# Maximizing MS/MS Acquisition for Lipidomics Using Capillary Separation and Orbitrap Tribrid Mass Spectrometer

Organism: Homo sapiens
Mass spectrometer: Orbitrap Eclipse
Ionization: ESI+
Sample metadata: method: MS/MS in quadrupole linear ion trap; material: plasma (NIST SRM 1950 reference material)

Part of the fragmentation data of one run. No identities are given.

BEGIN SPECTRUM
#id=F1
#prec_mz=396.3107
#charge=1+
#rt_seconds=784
#M/Z | Height
59.976 | 10
71.100 | 7
83.033 | 7
84.952 | 60
89.102 | 13
121.024 | 5
133.048 | 17
239.204 | 5
296.094 | 6
396.316 | 100
END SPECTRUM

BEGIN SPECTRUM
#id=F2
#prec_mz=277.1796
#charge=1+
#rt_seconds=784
#M/Z | Height
56.983 | 13
69.038 | 2
133.061 | 2
148.981 | 100
END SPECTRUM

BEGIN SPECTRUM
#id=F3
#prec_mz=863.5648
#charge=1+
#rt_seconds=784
#M/Z | Height
107.911 | 7
123.053 | 14
327.099 | 10
437.223 | 100
449.221 | 47
449.960 | 9
553.376 | 7
664.627 | 8
792.399 | 7
845.210 | 8
END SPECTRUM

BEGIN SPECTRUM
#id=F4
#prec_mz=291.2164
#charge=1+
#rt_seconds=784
#M/Z | Height
56.972 | 24
95.046 | 16
105.019 | 23
121.018 | 100
123.087 | 17
135.079 | 17
175.012 | 16
197.032 | 53
213.058 | 18
273.169 | 26
END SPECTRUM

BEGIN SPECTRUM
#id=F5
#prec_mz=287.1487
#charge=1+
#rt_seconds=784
#M/Z | Height
56.918 | 34
68.934 | 49
85.090 | 44
99.033 | 100
111.053 | 82
161.065 | 33
185.162 | 32
227.100 | 53
241.192 | 34
269.200 | 92
END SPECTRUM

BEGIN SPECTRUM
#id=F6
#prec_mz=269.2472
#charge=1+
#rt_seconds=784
#M/Z | Height
54.942 | 35
56.990 | 51
68.981 | 34
70.998 | 20
98.914 | 100
100.041 | 45
109.043 | 47
119.089 | 39
158.102 | 23
252.212 | 22
END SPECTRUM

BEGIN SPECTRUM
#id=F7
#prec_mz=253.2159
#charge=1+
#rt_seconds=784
#M/Z | Height
56.990 | 100
69.010 | 47
81.047 | 45
95.100 | 72
97.118 | 36
99.037 | 49
123.049 | 42
141.049 | 39
197.128 | 59
235.166 | 51
END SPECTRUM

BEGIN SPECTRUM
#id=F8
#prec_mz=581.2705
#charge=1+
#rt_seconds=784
#M/Z | Height
105.052 | 9
118.078 | 18
119.084 | 100
120.058 | 46
133.073 | 27
134.109 | 32
135.092 | 38
268.124 | 11
431.279 | 16
565.222 | 9
END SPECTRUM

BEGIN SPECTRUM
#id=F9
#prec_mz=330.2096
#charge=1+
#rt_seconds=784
#M/Z | Height
66.947 | 16
85.050 | 13
91.071 | 100
95.025 | 28
98.972 | 21
113.101 | 18
123.084 | 13
148.956 | 48
240.995 | 15
277.077 | 14
END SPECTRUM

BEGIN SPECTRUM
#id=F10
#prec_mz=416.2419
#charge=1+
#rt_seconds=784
#M/Z | Height
119.124 | 100
120.070 | 64
121.155 | 16
133.011 | 2
135.048 | 5
135.916 | 3
END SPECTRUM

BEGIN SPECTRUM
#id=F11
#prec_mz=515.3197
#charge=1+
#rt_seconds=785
#M/Z | Height
100.104 | 100
101.114 | 20
119.127 | 76
120.084 | 14
121.054 | 27
123.030 | 18
132.945 | 14
420.841 | 12
421.257 | 21
497.378 | 15
END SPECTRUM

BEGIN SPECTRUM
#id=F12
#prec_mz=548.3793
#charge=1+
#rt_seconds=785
#M/Z | Height
89.001 | 39
119.066 | 66
119.961 | 18
121.109 | 19
123.038 | 24
133.052 | 100
165.162 | 36
177.042 | 23
249.193 | 52
531.214 | 32
END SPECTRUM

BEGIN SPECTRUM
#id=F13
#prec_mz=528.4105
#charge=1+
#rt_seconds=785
#M/Z | Height
71.065 | 34
85.044 | 52
89.074 | 88
102.141 | 67
113.952 | 42
119.046 | 32
123.128 | 26
133.118 | 100
176.951 | 25
511.335 | 24
END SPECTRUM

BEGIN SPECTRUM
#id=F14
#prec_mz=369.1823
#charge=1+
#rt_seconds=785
#M/Z | Height
72.998 | 7
83.034 | 7
91.085 | 7
149.057 | 99
167.010 | 93
281.143 | 22
282.998 | 7
299.008 | 100
313.148 | 8
327.074 | 21
END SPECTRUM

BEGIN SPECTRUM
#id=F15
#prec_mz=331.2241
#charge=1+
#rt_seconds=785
#M/Z | Height
91.104 | 20
95.066 | 16
98.966 | 100
108.060 | 41
109.073 | 16
148.973 | 20
175.025 | 43
257.203 | 14
271.123 | 22
313.024 | 17
END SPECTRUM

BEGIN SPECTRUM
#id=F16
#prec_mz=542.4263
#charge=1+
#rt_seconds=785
#M/Z | Height
70.951 | 15
89.041 | 76
123.125 | 28
133.012 | 100
199.168 | 16
216.133 | 24
239.061 | 26
283.074 | 18
327.151 | 57
488.377 | 17
END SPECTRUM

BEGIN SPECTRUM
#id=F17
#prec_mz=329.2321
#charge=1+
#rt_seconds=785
#M/Z | Height
81.004 | 8
95.006 | 8
98.985 | 100
110.985 | 8
129.065 | 10
174.988 | 14
222.126 | 8
239.091 | 9
240.053 | 13
311.151 | 11
END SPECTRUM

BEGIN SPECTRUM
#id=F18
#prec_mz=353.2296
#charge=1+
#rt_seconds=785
#M/Z | Height
56.929 | 71
68.958 | 57
70.973 | 58
99.062 | 69
109.141 | 67
123.093 | 77
265.054 | 80
293.205 | 82
297.171 | 100
335.111 | 61
END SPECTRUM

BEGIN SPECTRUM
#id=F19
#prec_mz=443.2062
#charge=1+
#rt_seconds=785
#M/Z | Height
73.033 | 13
119.053 | 71
133.000 | 12
149.027 | 29
167.007 | 18
221.055 | 70
239.087 | 100
298.829 | 10
299.241 | 11
355.051 | 16
END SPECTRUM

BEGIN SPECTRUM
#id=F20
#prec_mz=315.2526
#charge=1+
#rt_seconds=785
#M/Z | Height
56.889 | 11
81.065 | 8
85.075 | 13
90.969 | 7
102.104 | 40
123.053 | 21
159.046 | 14
176.058 | 27
188.032 | 9
216.095 | 100
END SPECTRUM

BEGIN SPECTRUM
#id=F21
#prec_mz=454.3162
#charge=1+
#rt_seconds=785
#M/Z | Height
100.050 | 10
138.123 | 6
142.092 | 33
156.073 | 28
195.117 | 4
280.929 | 5
314.222 | 8
354.241 | 52
436.116 | 6
454.310 | 100
END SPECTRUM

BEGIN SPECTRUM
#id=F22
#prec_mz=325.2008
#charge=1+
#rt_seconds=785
#M/Z | Height
56.908 | 15
109.064 | 10
122.999 | 9
149.050 | 9
209.091 | 86
237.118 | 100
251.088 | 14
269.053 | 15
293.217 | 10
307.157 | 16
END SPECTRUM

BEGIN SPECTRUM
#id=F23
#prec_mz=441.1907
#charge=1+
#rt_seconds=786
#M/Z | Height
99.099 | 37
119.047 | 100
122.938 | 2
133.069 | 3
135.138 | 6
181.099 | 3
352.131 | 12
END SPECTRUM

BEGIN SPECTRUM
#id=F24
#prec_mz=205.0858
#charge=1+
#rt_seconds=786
#M/Z | Height
56.962 | 14
119.093 | 15
136.084 | 18
149.054 | 19
150.043 | 37
164.085 | 34
165.003 | 100
177.959 | 16
188.066 | 22
191.135 | 18
END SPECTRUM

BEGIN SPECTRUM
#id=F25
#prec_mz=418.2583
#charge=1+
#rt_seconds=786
#M/Z | Height
56.992 | 5
88.073 | 18
119.084 | 87
120.098 | 82
121.105 | 16
134.983 | 12
142.000 | 100
173.063 | 6
191.096 | 30
209.107 | 29
END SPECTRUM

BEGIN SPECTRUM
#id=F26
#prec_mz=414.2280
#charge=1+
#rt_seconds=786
#M/Z | Height
85.049 | 11
102.107 | 16
111.105 | 14
119.147 | 100
120.140 | 19
123.107 | 7
133.007 | 26
134.112 | 8
135.097 | 16
145.131 | 6
END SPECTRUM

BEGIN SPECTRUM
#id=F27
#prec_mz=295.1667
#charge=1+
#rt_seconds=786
#M/Z | Height
57.055 | 11
73.025 | 23
91.067 | 24
133.088 | 7
165.088 | 3
221.045 | 7
222.035 | 8
225.073 | 100
226.992 | 15
277.220 | 5
END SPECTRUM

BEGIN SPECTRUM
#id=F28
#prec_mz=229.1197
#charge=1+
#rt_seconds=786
#M/Z | Height
56.956 | 6
68.989 | 16
88.038 | 5
95.004 | 5
100.056 | 100
107.991 | 13
109.054 | 5
114.059 | 9
115.048 | 9
173.198 | 5
END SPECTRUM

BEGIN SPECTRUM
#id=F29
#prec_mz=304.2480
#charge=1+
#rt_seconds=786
#M/Z | Height
58.036 | 31
68.954 | 11
91.037 | 95
99.032 | 5
111.113 | 33
113.043 | 9
174.990 | 3
212.158 | 100
214.998 | 4
286.152 | 4
END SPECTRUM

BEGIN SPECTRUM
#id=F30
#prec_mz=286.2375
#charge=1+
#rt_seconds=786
#M/Z | Height
57.055 | 28
69.068 | 31
70.974 | 12
85.030 | 19
95.010 | 20
123.141 | 19
135.083 | 26
201.025 | 100
268.257 | 52
269.955 | 15
END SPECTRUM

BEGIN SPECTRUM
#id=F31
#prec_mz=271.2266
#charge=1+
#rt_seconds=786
#M/Z | Height
56.952 | 88
80.954 | 38
83.099 | 43
95.099 | 58
109.029 | 94
110.098 | 40
111.097 | 36
121.030 | 35
237.178 | 45
254.193 | 100
END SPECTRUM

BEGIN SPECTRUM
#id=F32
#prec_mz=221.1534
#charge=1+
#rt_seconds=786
#M/Z | Height
56.960 | 52
73.013 | 93
74.059 | 51
91.046 | 100
92.045 | 92
137.141 | 29
138.017 | 33
162.011 | 40
166.007 | 54
180.042 | 69
END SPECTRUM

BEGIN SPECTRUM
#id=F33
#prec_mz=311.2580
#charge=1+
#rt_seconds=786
#M/Z | Height
56.999 | 8
73.070 | 19
85.006 | 15
91.057 | 18
109.018 | 6
111.005 | 7
221.113 | 80
224.933 | 38
239.052 | 100
293.162 | 9
END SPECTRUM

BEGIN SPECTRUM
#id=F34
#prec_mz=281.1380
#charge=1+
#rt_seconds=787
#M/Z | Height
56.991 | 47
68.932 | 49
72.992 | 35
90.981 | 39
95.108 | 25
107.119 | 66
133.071 | 100
135.058 | 93
264.982 | 31
267.028 | 56
END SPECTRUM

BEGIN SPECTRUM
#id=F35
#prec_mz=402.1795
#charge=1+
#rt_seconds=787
#M/Z | Height
99.117 | 47
222.053 | 61
225.047 | 89
226.009 | 100
239.066 | 56
240.055 | 78
295.106 | 29
296.169 | 92
300.089 | 45
314.076 | 28
END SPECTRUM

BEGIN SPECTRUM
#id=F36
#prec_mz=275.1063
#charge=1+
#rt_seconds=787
#M/Z | Height
81.031 | 4
85.023 | 8
94.977 | 7
105.022 | 100
121.112 | 5
196.958 | 56
201.027 | 5
215.184 | 4
257.169 | 16
275.108 | 74
END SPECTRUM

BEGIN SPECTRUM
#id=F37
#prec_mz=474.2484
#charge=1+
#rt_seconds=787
#M/Z | Height
59.956 | 7
111.052 | 3
119.065 | 100
123.070 | 6
133.120 | 8
135.156 | 6
188.968 | 3
216.024 | 10
260.198 | 6
439.089 | 3
END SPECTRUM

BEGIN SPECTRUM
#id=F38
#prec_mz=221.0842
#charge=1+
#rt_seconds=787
#M/Z | Height
56.938 | 7
73.028 | 20
74.972 | 8
91.025 | 17
93.024 | 11
121.007 | 5
148.993 | 100
167.103 | 9
177.046 | 8
208.987 | 8
END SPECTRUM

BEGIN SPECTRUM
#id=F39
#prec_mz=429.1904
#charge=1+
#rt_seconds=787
#M/Z | Height
72.973 | 15
91.097 | 17
98.985 | 28
119.043 | 100
133.088 | 73
149.046 | 14
203.123 | 16
204.100 | 13
341.099 | 13
359.021 | 51
END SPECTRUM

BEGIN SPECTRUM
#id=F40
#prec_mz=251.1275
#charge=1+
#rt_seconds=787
#M/Z | Height
57.021 | 20
58.958 | 100
95.070 | 18
99.009 | 29
109.053 | 9
148.919 | 35
167.036 | 9
191.071 | 10
195.118 | 11
209.090 | 8
END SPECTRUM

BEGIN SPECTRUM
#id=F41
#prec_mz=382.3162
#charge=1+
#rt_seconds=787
#M/Z | Height
56.990 | 16
58.929 | 100
85.097 | 16
100.875 | 16
117.064 | 21
133.068 | 18
173.124 | 32
322.073 | 29
346.321 | 15
364.287 | 23
END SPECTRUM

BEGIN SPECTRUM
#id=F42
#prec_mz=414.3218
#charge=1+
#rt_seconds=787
#M/Z | Height
85.020 | 20
102.141 | 27
111.039 | 10
119.037 | 100
120.041 | 14
132.982 | 16
133.986 | 6
135.084 | 16
263.111 | 11
361.251 | 8
END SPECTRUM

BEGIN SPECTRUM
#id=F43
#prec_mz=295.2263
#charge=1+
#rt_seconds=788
#M/Z | Height
56.982 | 8
73.075 | 20
74.027 | 9
87.026 | 5
91.010 | 24
92.063 | 10
225.083 | 42
226.046 | 100
226.982 | 9
227.977 | 12
END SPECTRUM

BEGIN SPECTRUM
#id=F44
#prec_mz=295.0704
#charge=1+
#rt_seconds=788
#M/Z | Height
57.006 | 10
73.039 | 21
91.062 | 23
133.071 | 6
193.203 | 3
217.078 | 4
221.171 | 7
222.103 | 7
224.975 | 100
227.021 | 17
END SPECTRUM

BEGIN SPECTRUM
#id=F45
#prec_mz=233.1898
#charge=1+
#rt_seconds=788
#M/Z | Height
56.977 | 84
95.058 | 78
106.993 | 63
109.052 | 64
120.972 | 100
144.989 | 59
159.088 | 80
177.078 | 63
205.157 | 64
215.045 | 88
END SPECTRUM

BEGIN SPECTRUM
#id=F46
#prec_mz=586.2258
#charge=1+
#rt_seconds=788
#M/Z | Height
87.025 | 40
89.076 | 80
119.158 | 40
120.042 | 31
133.096 | 73
176.986 | 38
371.313 | 57
451.270 | 47
452.222 | 100
568.425 | 59
END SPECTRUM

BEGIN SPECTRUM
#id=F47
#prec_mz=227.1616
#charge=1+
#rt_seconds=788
#M/Z | Height
54.947 | 100
56.974 | 8
69.020 | 8
73.000 | 17
95.047 | 5
107.053 | 5
109.009 | 7
121.020 | 6
122.986 | 5
209.177 | 6
END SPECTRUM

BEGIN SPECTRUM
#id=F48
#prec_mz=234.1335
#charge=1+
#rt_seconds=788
#M/Z | Height
54.947 | 17
57.061 | 10
100.995 | 9
111.066 | 33
147.015 | 8
154.956 | 43
173.037 | 58
216.153 | 15
217.051 | 70
234.134 | 100
END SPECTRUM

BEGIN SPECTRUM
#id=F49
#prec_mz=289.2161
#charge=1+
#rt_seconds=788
#M/Z | Height
85.012 | 31
95.108 | 32
98.978 | 98
109.020 | 40
121.049 | 100
133.172 | 36
148.093 | 46
229.004 | 55
243.083 | 43
271.061 | 86
END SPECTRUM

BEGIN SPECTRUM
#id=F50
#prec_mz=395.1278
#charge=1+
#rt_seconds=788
#M/Z | Height
95.108 | 19
105.026 | 33
121.043 | 100
133.037 | 35
196.957 | 32
225.134 | 54
301.001 | 50
317.083 | 20
335.182 | 47
377.155 | 22
END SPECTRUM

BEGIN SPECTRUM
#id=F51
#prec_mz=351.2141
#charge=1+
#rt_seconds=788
#M/Z | Height
94.976 | 37
101.104 | 100
102.033 | 59
123.005 | 71
133.059 | 43
184.148 | 44
193.118 | 48
201.991 | 62
219.173 | 57
228.031 | 65
END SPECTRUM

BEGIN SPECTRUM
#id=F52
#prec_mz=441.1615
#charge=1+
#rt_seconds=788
#M/Z | Height
99.006 | 28
119.092 | 100
133.116 | 3
135.021 | 6
352.064 | 9
END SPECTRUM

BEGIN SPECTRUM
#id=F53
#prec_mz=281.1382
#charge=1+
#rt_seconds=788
#M/Z | Height
56.973 | 73
69.001 | 51
71.021 | 33
90.984 | 38
107.079 | 40
133.128 | 45
134.042 | 41
134.926 | 31
135.952 | 55
264.197 | 100
END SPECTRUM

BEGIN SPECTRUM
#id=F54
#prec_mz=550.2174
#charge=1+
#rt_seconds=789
#M/Z | Height
221.041 | 61
222.118 | 85
223.038 | 97
223.885 | 62
225.953 | 52
239.016 | 96
240.144 | 68
240.984 | 100
242.081 | 40
372.161 | 53
END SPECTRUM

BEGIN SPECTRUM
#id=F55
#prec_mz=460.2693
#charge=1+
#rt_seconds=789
#M/Z | Height
119.114 | 100
135.155 | 21
148.954 | 20
167.058 | 22
216.111 | 25
225.075 | 28
226.033 | 28
239.071 | 22
240.020 | 20
246.166 | 21
END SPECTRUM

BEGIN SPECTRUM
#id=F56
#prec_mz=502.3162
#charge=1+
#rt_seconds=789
#M/Z | Height
74.065 | 3
88.097 | 100
102.059 | 4
119.048 | 24
133.090 | 4
135.078 | 8
308.247 | 3
361.318 | 5
413.377 | 3
458.423 | 5
END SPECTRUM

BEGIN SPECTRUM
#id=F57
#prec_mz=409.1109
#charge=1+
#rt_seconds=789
#M/Z | Height
119.071 | 14
121.007 | 25
123.117 | 18
183.951 | 16
228.950 | 100
270.697 | 13
271.067 | 40
349.142 | 26
391.011 | 14
391.407 | 22
END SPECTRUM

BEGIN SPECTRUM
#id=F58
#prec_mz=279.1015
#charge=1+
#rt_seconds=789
#M/Z | Height
57.027 | 13
132.966 | 3
148.975 | 100
END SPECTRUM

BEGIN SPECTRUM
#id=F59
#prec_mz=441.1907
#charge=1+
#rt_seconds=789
#M/Z | Height
98.986 | 12
119.020 | 100
120.101 | 67
123.026 | 22
184.187 | 13
216.079 | 14
216.970 | 14
285.127 | 21
334.690 | 18
335.371 | 30
END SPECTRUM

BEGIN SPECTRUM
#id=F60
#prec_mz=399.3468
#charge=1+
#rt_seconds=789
#M/Z | Height
56.932 | 3
71.089 | 3
83.034 | 3
102.035 | 3
119.101 | 100
120.025 | 60
129.013 | 3
133.071 | 4
347.219 | 5
365.215 | 2
END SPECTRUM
